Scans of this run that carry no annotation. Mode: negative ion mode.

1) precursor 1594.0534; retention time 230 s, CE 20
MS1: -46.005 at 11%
819.5264,100
820.5286,37
277.2182,37
773.5196,16
513.3119,11
1549.0452,4

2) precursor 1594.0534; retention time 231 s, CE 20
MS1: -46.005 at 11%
819.5363,100
820.5341,39
277.2215,37
773.5324,13
513.3193,9
845.5422,5
774.5242,5
278.2238,4

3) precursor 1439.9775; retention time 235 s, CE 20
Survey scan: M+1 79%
719.4893,100
720.4927,34
1439.9727,11
483.2708,10
721.4910,5

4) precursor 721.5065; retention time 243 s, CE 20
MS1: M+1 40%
255.2313,100
721.5078,52
256.2346,20
152.9978,7
483.2705,5

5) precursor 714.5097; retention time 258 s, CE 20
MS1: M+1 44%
279.2358,100
255.2290,25
280.2329,18
281.2393,13
282.2579,13
255.2444,11
255.2115,8
256.2341,8
281.2564,7
280.2139,6

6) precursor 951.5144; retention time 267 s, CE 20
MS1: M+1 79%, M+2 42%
951.5120,100
555.1901,39
556.1922,19
540.1642,14
554.1843,11
626.2024,9
627.2092,9
905.5071,8
906.5128,8
541.1672,7
557.1908,6
628.2179,5
907.5090,4
553.1836,3
542.1663,3
551.1830,2
629.2134,2
558.1859,2

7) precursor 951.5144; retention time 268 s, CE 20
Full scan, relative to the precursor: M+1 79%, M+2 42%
951.5124,100
555.1890,31
556.1921,15
540.1649,12
554.1819,10
905.5080,9
627.2082,7
626.2030,7
557.1922,7
541.1652,6
906.5143,5
628.2105,4
907.5173,4
542.1644,3
553.1741,2
629.2149,2
908.5247,1
497.1838,1

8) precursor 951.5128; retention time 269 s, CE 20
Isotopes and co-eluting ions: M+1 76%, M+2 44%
951.5129,100
555.1891,33
556.1918,16
540.1670,11
554.1819,10
905.5087,9
627.2059,8
626.2055,8
557.1901,6
906.5101,6
628.2090,5
541.1696,5
907.5126,5
542.1636,2
553.1815,2
629.2123,2
497.1856,2
908.5246,1

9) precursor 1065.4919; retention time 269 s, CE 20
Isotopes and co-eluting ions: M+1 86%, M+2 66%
158.9743,100
1065.4895,48
1007.4457,21
711.1434,18
100.9346,16
712.1370,13
159.9789,12
989.4369,10
1008.4508,8
679.1097,8
990.4483,7
661.1011,7
1009.4421,7
713.1268,6
710.1353,5
680.1302,5

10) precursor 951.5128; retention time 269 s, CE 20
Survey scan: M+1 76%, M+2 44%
951.5118,100
555.1881,32
556.1906,16
540.1652,11
554.1803,10
905.5082,8
627.2087,8
626.2021,8
557.1887,6
906.5087,6
541.1700,5
907.5170,5
628.2130,4
542.1658,3
553.1730,2
908.5224,2
551.1927,1

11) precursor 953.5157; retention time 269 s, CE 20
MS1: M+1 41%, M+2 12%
953.5151,100
951.5123,53
555.1887,35
556.1901,33
557.1906,18
541.1673,12
540.1672,12
627.2062,11
906.5089,11
554.1830,10
628.2087,9
542.1682,8
907.5145,8
626.1988,7
908.5187,5
558.1919,5
905.5086,5
629.2124,5
543.1681,2
551.1908,2

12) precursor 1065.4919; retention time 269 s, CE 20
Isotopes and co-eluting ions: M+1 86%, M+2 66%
158.9766,100
1065.4977,41
711.1422,33
1007.4536,21
712.1531,16
100.9317,15
1008.4570,15
1009.4531,13
713.1478,12
159.9741,11
710.1378,9
989.4528,8
680.1090,7
990.4230,7
679.1177,7
661.1109,6
159.9834,5
991.4512,4
100.9451,4

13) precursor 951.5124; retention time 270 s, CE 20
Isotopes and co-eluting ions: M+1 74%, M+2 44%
951.5122,100
555.1887,32
556.1918,16
540.1658,11
905.5043,9
554.1796,9
627.2079,8
626.2042,8
906.5101,7
557.1927,7
541.1691,6
628.2092,5
907.5136,5
542.1671,2
629.2156,2
553.1794,2
908.5259,2

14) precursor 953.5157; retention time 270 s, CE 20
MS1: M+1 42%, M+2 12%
953.5156,100
951.5131,57
555.1889,34
556.1902,30
557.1892,19
541.1696,13
540.1667,13
906.5089,12
627.2097,11
554.1809,11
628.2087,10
907.5135,8
542.1662,7
626.2015,6
908.5175,6
629.2114,5
558.1909,5
905.5069,5
553.1794,3
551.1901,2

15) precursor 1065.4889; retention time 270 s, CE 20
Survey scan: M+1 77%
158.9757,100
1065.4889,50
711.1419,33
1008.4552,27
1007.4484,17
100.9322,16
710.1344,15
712.1523,12
159.9763,9
990.4423,8
989.4395,7
680.1152,6
679.1153,6
713.1450,6
1009.4466,6
663.0958,5
553.1768,5
156.9836,4
555.2013,4

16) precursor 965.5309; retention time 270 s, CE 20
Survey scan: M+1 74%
965.5292,100
555.1895,22
556.1889,13
905.5013,13
540.1667,12
554.1734,9
626.2095,5
497.1781,5
906.4801,5
627.2141,5
541.1666,4
628.2117,3
550.1994,3
498.1729,3
907.7231,2
962.5658,2
551.1865,2
569.2159,2
626.1615,2
557.1808,2
907.5289,1
557.2190,1

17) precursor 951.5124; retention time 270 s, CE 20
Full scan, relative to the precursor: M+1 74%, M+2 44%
951.5129,100
555.1885,31
556.1915,15
540.1672,11
554.1810,9
905.5068,8
626.2039,8
627.2064,7
906.5100,6
557.1903,6
541.1694,5
907.5147,5
628.2144,5
542.1686,2
629.2155,2
553.1774,2
497.1798,2
908.5208,2

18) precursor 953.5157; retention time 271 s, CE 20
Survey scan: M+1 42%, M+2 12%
953.5150,100
951.5109,53
555.1884,34
556.1896,31
557.1885,18
906.5101,11
540.1664,11
541.1711,11
627.2062,11
628.2077,10
554.1802,10
907.5133,8
542.1667,7
626.2014,7
629.2125,5
908.5173,5
558.1929,5
905.5081,5
553.1782,3

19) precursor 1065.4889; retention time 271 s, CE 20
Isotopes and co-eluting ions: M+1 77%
158.9749,100
1065.4924,50
711.1333,34
1008.4446,20
1007.4507,17
712.1455,17
100.9334,13
710.1314,13
1009.4713,8
679.1310,7
989.4414,7
159.9749,6
661.1027,6

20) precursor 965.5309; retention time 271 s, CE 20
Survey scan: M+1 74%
965.5247,100
555.1844,31
556.1956,14
554.1890,12
626.1957,10
540.1636,8
905.5056,8
497.1855,8
627.2076,7
906.5152,6
541.1394,6
536.1815,3
626.2277,3
557.1949,3
907.5047,3
542.1691,2
541.1774,2
508.1695,2
553.1617,1
498.1929,1
550.1846,1

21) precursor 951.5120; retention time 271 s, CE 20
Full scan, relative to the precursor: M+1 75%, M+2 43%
951.5142,100
555.1895,33
556.1927,14
540.1675,12
554.1810,10
905.5091,8
627.2070,8
626.2026,7
906.5119,7
557.1909,6
541.1699,6
628.2141,5
907.5173,4
542.1636,2
497.1839,2
553.1775,2
629.2153,2
551.1940,1

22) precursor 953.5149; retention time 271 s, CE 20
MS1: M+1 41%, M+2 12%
953.5169,100
951.5134,51
555.1897,33
556.1919,32
557.1917,19
540.1652,14
906.5110,13
627.2059,12
541.1692,11
628.2068,11
554.1794,11
907.5138,9
542.1687,6
558.1943,6
626.2059,6
905.5154,5
908.5186,5
629.2143,5
543.1677,2

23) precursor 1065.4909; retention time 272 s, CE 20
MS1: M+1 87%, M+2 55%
158.9762,100
1065.4916,59
711.1412,33
1007.4407,25
100.9324,20
1008.4447,18
1009.4371,16
712.1382,14
710.1431,14
159.9750,10
662.0986,9
990.4295,7
679.1172,6
713.1478,5
989.4285,5
991.4216,4
159.9608,4
661.1136,4

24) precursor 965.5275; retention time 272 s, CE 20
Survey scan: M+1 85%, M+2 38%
965.5287,100
555.1907,26
556.1954,17
905.5039,11
554.1796,9
540.1655,9
626.2031,8
906.5329,6
627.2025,5
557.1907,4
907.5005,4
628.2108,4
483.1547,3
553.1830,3
627.0522,3
906.4724,2
552.1983,2
541.1852,2
595.1967,2
551.1975,2
569.1968,2
497.1772,2

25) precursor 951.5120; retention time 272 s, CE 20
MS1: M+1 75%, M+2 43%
951.5142,100
555.1895,30
556.1923,14
540.1683,11
905.5098,9
554.1815,8
626.2048,7
627.2115,7
906.5142,6
557.1891,6
541.1685,5
628.2098,5
907.5154,5
542.1686,2
629.2184,2
553.1756,2
551.1923,1

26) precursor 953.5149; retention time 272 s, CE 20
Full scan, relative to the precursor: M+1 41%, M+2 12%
953.5170,100
951.5128,56
555.1887,34
556.1927,30
557.1934,17
540.1651,13
906.5112,13
541.1706,12
554.1819,10
627.2078,10
907.5098,10
628.2108,9
542.1672,7
908.5220,6
626.2052,6
905.5126,5
629.2133,5
558.1924,4
553.1822,3

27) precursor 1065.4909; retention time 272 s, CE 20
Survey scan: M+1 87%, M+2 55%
158.9767,100
1065.4879,53
711.1441,30
712.1397,21
1007.4411,19
710.1241,17
1008.4502,15
100.9333,13
159.9742,8
713.1417,7
990.4479,7
679.0989,7
1009.4577,6
661.0982,5
662.1146,4
989.3911,4
156.9815,4

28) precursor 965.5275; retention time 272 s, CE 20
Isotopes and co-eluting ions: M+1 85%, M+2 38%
965.5266,100
555.1935,32
556.1943,13
627.2118,13
554.1799,10
540.1704,8
906.5192,7
557.1815,6
626.1971,5
497.1368,5
905.4835,4
497.1961,4
482.1528,3
907.5219,3
542.1579,2
711.7064,2
553.1518,2
550.1909,2
552.2040,2
479.2023,1
628.2102,1
555.2518,1

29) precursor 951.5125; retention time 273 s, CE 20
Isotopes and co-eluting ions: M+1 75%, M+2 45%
951.5137,100
555.1894,31
556.1906,16
540.1657,12
554.1810,11
905.5088,9
627.2085,7
906.5099,7
626.2037,7
557.1919,6
541.1711,6
628.2134,5
907.5146,5
542.1692,3
553.1744,2
629.2235,2
908.5156,2
551.1893,1
497.1791,1

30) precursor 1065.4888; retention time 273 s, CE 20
158.9751,100
711.1292,45
1065.5001,35
1008.4566,22
712.1424,21
100.9338,19
661.0636,13
1007.4557,11
710.1464,10
990.4545,9
989.4650,9
679.1024,7
635.1293,6
553.1761,6
713.1422,5
1046.8181,5
159.9729,4
710.1019,4
991.4305,4

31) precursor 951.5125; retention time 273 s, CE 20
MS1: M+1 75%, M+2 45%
951.5142,100
555.1896,32
556.1904,16
540.1665,13
554.1829,10
905.5103,9
626.2035,8
627.2073,8
906.5116,7
541.1652,6
557.1902,6
907.5144,5
628.2154,4
553.1728,2
542.1680,2
497.1806,2
629.2092,1

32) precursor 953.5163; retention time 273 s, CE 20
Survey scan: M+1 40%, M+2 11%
953.5174,100
951.5141,47
555.1883,32
556.1910,31
557.1937,19
541.1690,12
906.5156,12
554.1812,11
540.1647,10
907.5223,10
628.2076,10
627.2064,8
626.2027,7
542.1665,7
629.2164,5
908.5240,4
905.4992,4
558.1880,4
553.1772,3
551.1941,2

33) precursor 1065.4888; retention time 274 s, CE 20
158.9763,100
1065.4893,81
712.1249,45
711.1418,36
1007.4690,27
159.9801,16
679.1151,15
990.4567,14
100.9291,13
1008.4758,12
661.1030,12
100.9363,12
713.1587,8
710.1617,8
991.4352,7
1007.3405,7
557.1954,7
522.9847,5
663.1368,5
989.4598,5
1009.4259,5
989.4086,4

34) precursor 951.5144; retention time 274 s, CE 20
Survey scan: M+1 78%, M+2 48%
951.5151,100
555.1904,31
556.1938,14
540.1651,9
554.1815,8
905.5104,8
627.2073,7
906.5114,6
626.2020,6
557.1929,5
907.5106,5
541.1725,5
628.2161,4
497.1815,2
553.1788,2
629.2159,2

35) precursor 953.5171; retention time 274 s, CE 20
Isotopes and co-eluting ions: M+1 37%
953.5174,100
951.5111,49
555.1886,32
556.1935,30
557.1849,14
906.5117,11
540.1707,10
628.2101,10
627.2098,10
541.1696,10
554.1840,9
907.5035,7
542.1633,6
626.2004,6
629.2182,5
558.1980,5
908.5143,4
905.5092,4
553.1765,3
543.1619,2

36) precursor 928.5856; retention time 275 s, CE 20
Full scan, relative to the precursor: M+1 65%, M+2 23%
158.9745,100
100.9321,17
159.9762,8

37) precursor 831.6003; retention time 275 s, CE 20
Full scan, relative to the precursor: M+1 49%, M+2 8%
279.2354,100
770.5660,64
771.5755,42
283.2698,22
831.5917,19
280.2398,15
772.5852,13
281.2581,5

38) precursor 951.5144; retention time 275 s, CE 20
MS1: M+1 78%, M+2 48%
951.5110,100
555.1897,29
556.1889,16
554.1823,13
540.1612,9
906.5116,9
626.2050,7
905.5078,7
557.1939,6
627.2094,5
628.2178,5
907.5166,4
541.1640,4
542.1644,2
497.1854,2
610.2248,2

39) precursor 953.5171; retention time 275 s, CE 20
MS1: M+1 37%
953.5160,100
951.5208,48
556.1925,29
555.1917,28
557.1935,18
540.1631,13
906.5135,13
905.5092,11
541.1724,10
907.5190,10
554.1798,7
627.2050,7
628.2220,6
558.1901,5
908.5063,5
542.1777,5
578.1776,4
629.2148,4
627.2322,4
628.1893,3
509.1519,2
550.1896,2

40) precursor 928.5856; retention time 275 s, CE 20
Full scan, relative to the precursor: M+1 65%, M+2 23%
158.9751,100
100.9344,11
159.9745,7

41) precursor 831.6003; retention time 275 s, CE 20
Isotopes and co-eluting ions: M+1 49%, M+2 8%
279.2317,100
770.5640,82
771.5800,42
283.2633,33
831.5988,29
280.2379,13
772.5927,11
771.7328,5
509.3511,4

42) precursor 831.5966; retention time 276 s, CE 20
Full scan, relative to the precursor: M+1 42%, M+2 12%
279.2389,100
770.5715,64
771.5779,31
283.2637,22
831.5911,13
280.2361,12
281.2502,12
772.5654,9
283.2468,6
280.2505,5

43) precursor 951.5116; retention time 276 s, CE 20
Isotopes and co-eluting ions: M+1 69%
951.5137,100
555.1945,32
556.1801,13
540.1671,13
554.1754,8
626.2244,8
906.4545,7
906.5243,7
556.2187,5
907.5267,5
541.1807,5
905.5153,5
550.1880,5
554.2126,4
557.1912,3
628.2469,2
627.2031,2
874.5151,2
628.2077,2
585.1561,2
180.8373,1
906.6038,1

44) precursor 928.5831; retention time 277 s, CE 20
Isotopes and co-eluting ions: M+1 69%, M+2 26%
158.9761,100
159.9749,16
100.9334,10
101.9332,7
700.2836,4

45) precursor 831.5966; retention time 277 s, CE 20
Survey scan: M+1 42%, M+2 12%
279.2328,100
770.5811,89
771.5861,47
283.2676,44
831.6075,17
280.2336,14
772.5714,12
168.0448,8
327.2891,4
772.4661,4

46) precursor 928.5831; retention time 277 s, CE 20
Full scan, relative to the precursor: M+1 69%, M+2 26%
158.9768,100
100.9307,21
159.9754,10
621.2380,8
347.2649,5
116.9298,4

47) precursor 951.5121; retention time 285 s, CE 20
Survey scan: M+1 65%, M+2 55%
951.5178,100
555.1879,37
540.1677,15
556.1949,14
554.1860,11
541.1818,9
628.2136,7
906.5068,7
905.5115,7
557.2074,6
626.1953,5
570.1970,4
627.1928,4
553.1917,2
627.2316,2
907.5252,2
908.5316,2
596.1976,2
542.1608,2
630.2280,1
550.1852,1

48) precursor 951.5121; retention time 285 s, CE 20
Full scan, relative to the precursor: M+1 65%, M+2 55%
951.5164,100
555.1957,30
540.1694,9
557.1942,9
905.5027,9
556.1921,8
541.1744,7
554.1795,7
627.2211,5
908.5208,4
540.1892,3
556.3062,3
542.1838,3
555.1417,3
907.5472,3
626.2162,2
906.5677,2
629.2465,2
553.1814,2
483.1523,2
570.2190,2
762.3846,2

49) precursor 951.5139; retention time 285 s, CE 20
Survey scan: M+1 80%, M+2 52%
951.5103,100
555.1914,28
556.1874,14
540.1639,11
554.1787,11
626.2144,8
557.1774,5
627.1998,5
628.2114,5
906.5141,5
523.1263,4
629.2127,4
541.1795,3
569.2086,3
905.4961,3
907.5311,3
542.1548,2
627.2446,2
551.1749,2
541.1567,2
628.2567,1
552.1664,1

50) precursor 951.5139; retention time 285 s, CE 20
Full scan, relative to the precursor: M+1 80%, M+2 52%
951.5073,100
555.1906,32
556.1868,15
554.1868,7
905.4955,7
557.1893,7
540.1463,6
540.1797,6
906.4988,6
541.1656,6
626.2074,5
508.8605,4
628.2083,3
509.1911,3
542.1708,3
671.0336,3
629.3468,3
907.5068,3
627.2227,2
569.1965,2
908.5172,2
543.1794,1

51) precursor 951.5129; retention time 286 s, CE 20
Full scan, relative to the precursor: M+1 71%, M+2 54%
951.5126,100
555.1830,35
540.1627,13
556.1841,10
907.4948,6
627.2067,6
554.1828,6
557.1954,6
905.5029,5
937.3662,5
906.4968,4
556.2121,4
541.1773,4
626.2036,4
628.1935,4
542.1603,3
552.2048,2
908.5203,2
905.5468,2
567.2140,2
542.2476,2
367.3617,2

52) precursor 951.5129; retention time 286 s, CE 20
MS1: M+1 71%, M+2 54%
951.5115,100
555.1878,25
556.1858,14
554.1787,11
557.1989,9
626.1970,9
540.1730,9
628.2092,7
627.2075,7
905.5023,6
906.5090,6
541.1597,5
907.4948,2
555.2565,2
570.2137,2
907.5402,2
497.1739,2
576.5869,2
542.1929,2
890.4733,2
908.5315,2
941.3143,1

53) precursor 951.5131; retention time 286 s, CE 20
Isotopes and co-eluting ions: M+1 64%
951.5120,100
555.1898,30
540.1656,12
556.1896,10
906.5109,8
554.1792,7
626.2066,7
541.1693,6
627.2039,5
905.4931,5
629.2233,4
907.5118,3
628.2112,3
557.1793,2
905.5364,2
557.2128,2
542.1866,2
594.1698,2
551.1977,2
570.1994,2
909.5259,1
553.1220,1

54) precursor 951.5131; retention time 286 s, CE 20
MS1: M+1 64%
951.5146,100
555.1910,30
556.1946,15
554.1860,10
627.2079,8
905.5131,7
540.1814,6
626.1965,6
557.1890,5
540.1563,4
907.5106,4
541.1614,4
540.4287,3
906.5040,3
542.1553,3
628.2063,3
570.2028,2
558.1791,2
567.1585,2

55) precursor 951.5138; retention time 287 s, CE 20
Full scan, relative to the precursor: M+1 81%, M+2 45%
951.5131,100
555.1895,33
556.1931,22
554.1703,14
540.1643,14
906.5190,8
557.1917,7
628.2121,5
907.5255,5
626.2037,5
905.4974,4
542.1799,3
627.2331,3
541.1929,2
541.1575,2
908.5114,2
629.1965,1

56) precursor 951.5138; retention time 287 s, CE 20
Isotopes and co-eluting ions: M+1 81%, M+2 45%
951.5089,100
555.1854,35
556.1998,14
540.1636,9
556.1760,6
554.1791,5
906.5084,5
541.1642,5
905.4913,5
557.1886,4
628.2198,4
627.2172,3
907.5005,3
907.5597,3
626.1887,3
555.3875,2
906.5693,2
367.3714,2
554.3084,2
551.6838,2
570.1899,2
542.1699,1

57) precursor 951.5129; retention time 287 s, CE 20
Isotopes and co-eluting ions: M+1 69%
951.5144,100
555.1924,41
556.1884,13
540.1639,12
557.1994,10
905.5222,8
626.2048,7
628.2396,5
554.1716,5
907.5165,3
557.1685,3
542.1833,3
906.4996,3
557.2719,3
627.2057,3
628.2059,3
949.9445,2
541.1540,2
541.1837,2
569.1830,2

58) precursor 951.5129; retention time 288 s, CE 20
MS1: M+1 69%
951.5129,100
555.1908,40
907.5274,9
556.1771,7
627.1915,6
541.1704,6
626.2087,5
444.7084,4
554.1789,4
556.2062,4
540.1543,3
557.2081,3
569.1955,3
905.5099,3
906.5271,3
497.1764,3
482.1854,2
537.9778,2
550.1887,2
542.1686,2
557.1754,2
526.1472,2

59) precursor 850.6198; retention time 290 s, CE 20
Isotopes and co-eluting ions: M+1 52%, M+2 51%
814.6379,100
850.6247,76
815.6462,44
410.3655,39
101.0259,13
816.6506,9
179.0567,8
355.3271,8
411.3704,7
119.0348,6
652.5896,5

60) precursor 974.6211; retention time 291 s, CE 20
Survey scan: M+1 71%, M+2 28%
158.9755,100
100.9354,12
159.9770,9
974.6220,8

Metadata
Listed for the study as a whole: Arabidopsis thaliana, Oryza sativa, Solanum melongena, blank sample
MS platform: Waters XEVO-G2QTOF
Project: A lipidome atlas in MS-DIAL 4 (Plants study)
